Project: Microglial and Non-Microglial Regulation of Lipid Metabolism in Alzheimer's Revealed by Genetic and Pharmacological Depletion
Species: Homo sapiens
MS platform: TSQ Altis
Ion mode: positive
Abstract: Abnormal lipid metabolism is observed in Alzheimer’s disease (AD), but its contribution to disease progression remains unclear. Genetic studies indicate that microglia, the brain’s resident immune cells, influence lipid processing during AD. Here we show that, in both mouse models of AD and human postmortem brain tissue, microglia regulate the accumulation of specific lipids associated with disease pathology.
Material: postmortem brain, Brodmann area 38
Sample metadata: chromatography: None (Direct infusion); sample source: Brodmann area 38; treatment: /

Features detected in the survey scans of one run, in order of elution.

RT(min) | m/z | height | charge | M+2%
5.89 | 700.3 | 3.6e5 | - | -
5.89 | 731.3 | 3.1e5 | - | -
5.89 | 943.1 | 2.9e5 | - | -
5.89 | 983.0 | 2.6e5 | - | -
5.89 | 663.4 | 2.5e5 | - | -
5.89 | 606.8 | 2.5e5 | - | -
5.89 | 933.2 | 2.5e5 | - | -
5.89 | 903.5 | 2.2e5 | - | -
5.91 | 711.0 | 3.3e5 | - | -
5.91 | 979.7 | 2.7e5 | - | -
5.91 | 609.4 | 2.6e5 | - | -
5.91 | 857.6 | 2.6e5 | - | -
5.91 | 873.7 | 2.5e5 | - | -
5.91 | 733.9 | 2.4e5 | - | -
5.91 | 923.5 | 2.4e5 | - | -
5.91 | 662.4 | 2.3e5 | - | -
5.91 | 926.4 | 2.3e5 | - | -
5.91 | 966.2 | 2.2e5 | - | -
5.92 | 838.6 | 3.7e5 | - | -
5.92 | 851.5 | 3.2e5 | - | -
5.92 | 855.6 | 3.1e5 | - | -
5.92 | 920.5 | 3.0e5 | - | -
5.92 | 847.1 | 2.6e5 | - | -
5.92 | 915.4 | 2.6e5 | - | -
5.92 | 650.4 | 2.5e5 | - | -
5.92 | 718.0 | 2.4e5 | - | -
5.92 | 874.6 | 2.4e5 | - | -
5.92 | 636.0 | 2.3e5 | - | -
5.92 | 895.8 | 2.3e5 | - | -
5.92 | 987.5 | 2.2e5 | - | -
5.93 | 828.6 | 3.4e5 | - | -
5.93 | 827.9 | 3.2e5 | - | -
5.93 | 745.8 | 2.8e5 | - | -
5.93 | 773.3 | 2.8e5 | - | -
5.93 | 860.1 | 2.7e5 | - | -
5.93 | 629.4 | 2.7e5 | - | -
5.93 | 630.6 | 2.7e5 | - | -
5.93 | 621.2 | 2.5e5 | - | -
5.93 | 729.4 | 2.5e5 | - | -
5.93 | 637.0 | 2.3e5 | - | -
5.95 | 615.2 | 6.9e5 | 1 | -
5.95 | 614.5 | 3.4e5 | - | -
5.95 | 826.5 | 3.2e5 | - | -
5.95 | 692.1 | 3.0e5 | - | -
5.95 | 684.3 | 2.9e5 | - | -
5.95 | 902.1 | 2.5e5 | - | -
5.95 | 646.7 | 2.3e5 | - | -
5.95 | 972.2 | 2.2e5 | - | -
5.95 | 989.1 | 2.2e5 | - | -
5.95 | 655.4 | 2.1e5 | - | -
5.96 | 751.7 | 3.7e5 | - | -
5.96 | 647.5 | 3.3e5 | - | -
5.96 | 837.7 | 2.7e5 | - | -
5.96 | 686.2 | 2.5e5 | - | -
5.96 | 993.9 | 2.5e5 | - | -
5.96 | 707.0 | 2.5e5 | - | -
5.96 | 891.6 | 2.4e5 | - | -
5.96 | 928.0 | 2.4e5 | - | -
5.96 | 706.1 | 2.3e5 | - | -
5.96 | 728.0 | 2.1e5 | - | -
5.97 | 918.7 | 4.0e5 | - | -
5.97 | 917.7 | 3.9e5 | - | -
5.97 | 625.4 | 3.0e5 | - | -
5.97 | 905.9 | 2.5e5 | - | -
5.97 | 928.5 | 2.3e5 | - | -
5.97 | 873.3 | 2.2e5 | - | -
5.97 | 980.8 | 2.2e5 | - | -
5.99 | 785.9 | 3.2e5 | - | -
5.99 | 608.3 | 3.2e5 | - | -
5.99 | 860.8 | 2.9e5 | - | -
5.99 | 940.8 | 2.5e5 | - | -
5.99 | 961.4 | 2.4e5 | - | -
5.99 | 853.3 | 2.3e5 | - | -
6.00 | 779.3 | 5.4e5 | - | -
6.00 | 961.9 | 2.6e5 | - | -
6.00 | 656.7 | 2.3e5 | - | -
6.00 | 979.3 | 2.2e5 | - | -
6.01 | 660.6 | 4.4e5 | - | -
6.01 | 841.5 | 3.5e5 | - | -
6.01 | 661.3 | 3.2e5 | - | -
6.01 | 744.0 | 2.9e5 | - | -
6.01 | 665.5 | 2.9e5 | - | -
6.01 | 890.6 | 2.5e5 | - | -
6.01 | 846.2 | 2.4e5 | - | -
6.03 | 708.7 | 3.3e5 | - | -
6.03 | 913.6 | 3.0e5 | - | -
6.03 | 661.9 | 2.7e5 | - | -
6.03 | 621.0 | 2.6e5 | - | -
6.03 | 955.3 | 2.5e5 | - | -
6.03 | 657.5 | 2.3e5 | - | -
6.03 | 991.8 | 2.1e5 | - | -
6.04 | 704.6 | 8.4e5 | - | -
6.04 | 778.4 | 5.3e5 | - | -
6.04 | 884.1 | 2.7e5 | - | -
6.04 | 718.0 | 2.4e5 | - | -
6.05 | 848.4 | 4.7e5 | - | -
6.05 | 704.0 | 2.8e5 | - | -
6.05 | 703.3 | 2.8e5 | - | -
6.05 | 962.2 | 2.6e5 | - | -
6.05 | 719.5 | 2.5e5 | - | -
6.05 | 729.0 | 2.4e5 | - | -
6.05 | 633.6 | 2.2e5 | - | -
6.07 | 606.3 | 5.0e5 | - | -
6.07 | 909.4 | 3.4e5 | - | -
6.07 | 844.5 | 2.9e5 | - | -
6.07 | 715.7 | 2.8e5 | - | -
6.07 | 850.5 | 2.8e5 | - | -
6.07 | 854.3 | 2.6e5 | - | -
6.07 | 890.1 | 2.5e5 | - | -
6.07 | 690.8 | 2.4e5 | - | -
6.07 | 686.5 | 2.3e5 | - | -
6.07 | 926.8 | 2.1e5 | - | -
6.08 | 908.5 | 2.4e5 | - | -
6.09 | 674.3 | 5.0e5 | - | -
6.09 | 675.3 | 4.2e5 | 1 | -
6.09 | 688.8 | 2.8e5 | - | -
6.09 | 875.4 | 2.4e5 | - | -
6.09 | 944.1 | 2.3e5 | - | -
6.11 | 605.3 | 5.0e5 | - | -
6.11 | 747.1 | 4.1e5 | - | -
6.11 | 604.7 | 3.7e5 | - | -
6.11 | 859.6 | 3.0e5 | - | -
6.11 | 954.9 | 2.8e5 | - | -
6.11 | 845.4 | 2.6e5 | - | -
6.11 | 902.1 | 2.2e5 | 1 | -
6.11 | 616.8 | 2.2e5 | - | -
6.11 | 917.2 | 2.1e5 | - | -
6.12 | 700.6 | 9.7e5 | - | -
6.12 | 699.5 | 6.2e5 | - | -
6.12 | 893.4 | 3.3e5 | 1 | -
6.12 | 653.8 | 3.1e5 | - | -
6.12 | 702.0 | 3.0e5 | - | -
6.12 | 702.8 | 3.0e5 | - | -
6.12 | 893.1 | 2.7e5 | - | -
6.12 | 998.9 | 2.6e5 | - | -
6.12 | 859.7 | 2.6e5 | - | -
6.12 | 922.6 | 2.4e5 | - | -
6.12 | 890.5 | 2.4e5 | - | -
6.12 | 950.2 | 2.3e5 | - | -
6.12 | 666.1 | 2.3e5 | - | -
6.12 | 909.8 | 2.3e5 | - | -
6.13 | 725.9 | 3.2e5 | 1 | -
6.13 | 996.4 | 3.1e5 | - | -
6.13 | 915.2 | 3.0e5 | - | -
6.13 | 620.9 | 2.8e5 | - | -
6.13 | 860.9 | 2.7e5 | - | -
6.13 | 677.7 | 2.6e5 | - | -
6.13 | 949.2 | 2.3e5 | - | -
6.15 | 927.5 | 2.2e5 | - | -
6.16 | 779.7 | 1.7e6 | - | -
6.16 | 778.7 | 1.2e6 | - | -
6.16 | 777.4 | 6.7e5 | - | -
6.16 | 930.1 | 3.7e5 | - | -
6.16 | 716.7 | 3.0e5 | - | -
6.16 | 962.7 | 2.8e5 | 1 | -
6.16 | 960.1 | 2.7e5 | - | -
6.16 | 689.6 | 2.4e5 | - | -
6.16 | 668.1 | 2.3e5 | - | -
6.16 | 685.0 | 2.2e5 | - | -
6.17 | 717.3 | 2.8e5 | - | -
6.17 | 933.9 | 2.5e5 | - | -
6.17 | 632.8 | 2.4e5 | - | -
6.17 | 900.5 | 2.3e5 | - | -
6.17 | 711.8 | 2.2e5 | - | -
6.19 | 887.6 | 4.2e5 | - | -
6.19 | 887.0 | 3.2e5 | - | -
6.19 | 832.0 | 2.9e5 | - | -
6.19 | 886.2 | 2.4e5 | - | -
6.19 | 882.3 | 2.3e5 | - | -
6.20 | 902.7 | 2.6e5 | - | -
6.20 | 957.8 | 2.6e5 | 1 | -
6.20 | 932.4 | 2.5e5 | - | -
6.20 | 935.0 | 2.4e5 | - | -
6.20 | 938.0 | 2.2e5 | - | -
6.21 | 650.8 | 2.5e5 | - | -
6.21 | 837.3 | 2.4e5 | - | -
6.21 | 605.9 | 2.3e5 | - | -
6.23 | 924.9 | 3.2e5 | - | -
6.23 | 824.9 | 2.7e5 | - | -
6.23 | 630.5 | 2.4e5 | - | -
6.23 | 920.0 | 2.3e5 | - | -
6.23 | 872.9 | 2.3e5 | - | -
6.23 | 888.2 | 2.2e5 | - | -
6.24 | 927.8 | 2.4e5 | - | -
6.24 | 875.9 | 2.4e5 | - | -
6.24 | 964.8 | 2.3e5 | - | -
6.25 | 822.4 | 3.1e5 | - | -
6.25 | 924.0 | 2.8e5 | - | -
6.25 | 966.6 | 2.5e5 | - | -
6.25 | 896.7 | 2.4e5 | - | -
6.25 | 918.5 | 2.4e5 | - | -
6.25 | 974.8 | 2.3e5 | - | -
6.25 | 876.6 | 2.2e5 | - | -
6.27 | 636.8 | 4.0e5 | - | -
6.27 | 638.1 | 2.9e5 | - | -
6.27 | 892.2 | 2.2e5 | - | -
6.27 | 618.2 | 2.2e5 | - | -
6.27 | 960.4 | 2.2e5 | - | -
6.28 | 939.7 | 4.1e5 | 1 | -
6.28 | 938.5 | 3.1e5 | 1 | -
